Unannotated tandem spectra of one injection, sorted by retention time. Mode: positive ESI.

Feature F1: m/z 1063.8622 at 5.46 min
+++ (> 25 %): 601.517
++ (5–25 %): 86.095,120.084,136.077,152.073,169.129,185.166,197.131,211.144,213.157,220.036,231.170,258.107,310.216,390.132,405.220,441.307,442.298,488.109,599.503,602.524,603.526,666.382,666.706,715.405,730.943,731.451,753.099,791.470,820.554,821.543,850.570,931.173,931.519,999.575,1000.059

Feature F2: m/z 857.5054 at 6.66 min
+++ (> 25 %): 283.020,601.518,602.517,857.516
++ (5–25 %): 284.025,575.504,576.509,577.512,597.483,599.504
+ (≤ 5 %): 149.136,184.069,239.237,263.237,282.952,339.290,598.488,600.502

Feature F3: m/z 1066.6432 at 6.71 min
+++ (> 25 %): 601.518,602.522
++ (5–25 %): 152.071,220.036,250.046,466.132,599.502,603.523,820.552,821.547,1066.641
+ (≤ 5 %): 188.090,263.234,265.255,268.060,286.060,290.038,339.297,390.135,430.108,448.121,470.108,488.112,600.514,601.342,822.552,850.569,851.566,868.571,869.563,1030.625,1049.642,1062.603,1063.622,1064.609

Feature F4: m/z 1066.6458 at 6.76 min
+++ (> 25 %): 601.519,602.524
++ (5–25 %): 152.070,220.036,250.044,430.111,466.131,488.114,599.502,603.527,820.551,821.558,1066.646
+ (≤ 5 %): 142.031,265.250,268.051,337.280,390.143,448.122,575.516,600.504,604.535,742.527,743.555,822.554,850.562,851.569,868.575,1030.615,1031.618,1048.643,1049.642,1062.604,1063.616,1064.616

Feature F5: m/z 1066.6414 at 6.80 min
+++ (> 25 %): 601.517,602.525
++ (5–25 %): 152.072,220.036,250.047,448.121,466.131,599.502,603.529,820.546,821.554,1066.645
+ (≤ 5 %): 184.073,188.094,263.239,268.058,286.074,304.080,350.143,368.153,390.141,430.116,467.134,488.117,575.502,600.514,604.530,850.551,851.573,868.565,869.579,1030.624,1031.620,1048.634,1062.624,1063.616

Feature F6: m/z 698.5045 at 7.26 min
+++ (> 25 %): 184.073,599.503
++ (5–25 %): 86.097,146.982,263.236,335.258,337.269,517.424,561.493,600.512,641.418
+ (≤ 5 %): 95.086,97.102,109.102,123.120,125.002,149.134,151.148,155.014,177.161,185.077,245.224,261.220,319.259,336.262,338.276,364.261,495.440,514.462,516.477,518.425,557.493,562.498,597.486,601.516,640.467

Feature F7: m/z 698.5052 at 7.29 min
+++ (> 25 %): 184.074
++ (5–25 %): 146.981,335.258,337.273,561.488,599.505,600.510
+ (≤ 5 %): 81.071,86.097,95.086,109.101,125.001,135.115,149.132,155.011,161.133,184.026,185.078,225.219,263.238,279.262,336.261,338.277,363.288,364.262,495.438,496.452,516.473,517.422,558.505,597.483,601.506,640.473,641.414,641.467,642.414

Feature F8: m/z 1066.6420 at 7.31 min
+++ (> 25 %): 601.519,602.523
++ (5–25 %): 152.069,220.037,466.133,599.504,603.528,820.549,821.553,1066.645
+ (≤ 5 %): 142.027,221.045,250.047,263.237,268.056,286.067,350.148,390.141,430.112,448.123,488.120,600.513,602.418,604.527,742.540,818.533,822.547,850.556,851.568,868.562,869.577,1030.620,1031.617,1048.631,1049.646,1063.611

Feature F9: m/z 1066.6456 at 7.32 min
+++ (> 25 %): 601.520,602.521
++ (5–25 %): 152.070,220.037,250.047,466.133,603.526,820.549,821.551,1066.651
+ (≤ 5 %): 142.027,184.075,188.093,263.236,268.058,286.067,350.142,368.156,390.135,430.111,448.122,467.137,488.117,599.501,600.508,601.418,602.439,742.533,822.564,850.556,868.571,869.566,1030.622,1031.638,1048.627,1063.617

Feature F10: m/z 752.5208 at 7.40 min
+++ (> 25 %): 184.073
++ (5–25 %): 146.981,569.455,693.446,752.520
+ (≤ 5 %): 86.097,125.000,140.069,185.076,547.468,548.474,570.461,694.447

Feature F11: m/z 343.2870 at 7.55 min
+++ (> 25 %): 184.073,250.252,264.268
++ (5–25 %): 86.099,125.001,185.078,251.255
+ (≤ 5 %): 265.272

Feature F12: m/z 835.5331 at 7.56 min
+++ (> 25 %): 184.074,575.503,576.508
++ (5–25 %): 185.078,577.512,651.538,832.584
+ (≤ 5 %): 95.088,109.103,123.115,137.132,184.023,186.079,239.237,240.239,263.238,313.275,337.276,573.486,649.522,652.538,833.588

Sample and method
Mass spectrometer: maXis
Study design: Untargeted LC-MS/MS metabolomics of non-fermented liquid foods and beverages such as sauces, juices, milks and sodas, from the Global FoodOmics project. Samples are ethanol extracts of diverse food items, with blanks and a standard mix as controls.
Run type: blank
Method: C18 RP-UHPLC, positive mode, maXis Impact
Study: GFOP - Food - Plate8 normalLQ
Keywords: Global FoodOmics, GFOP, food, beverage, liquid, metabolome
Accession: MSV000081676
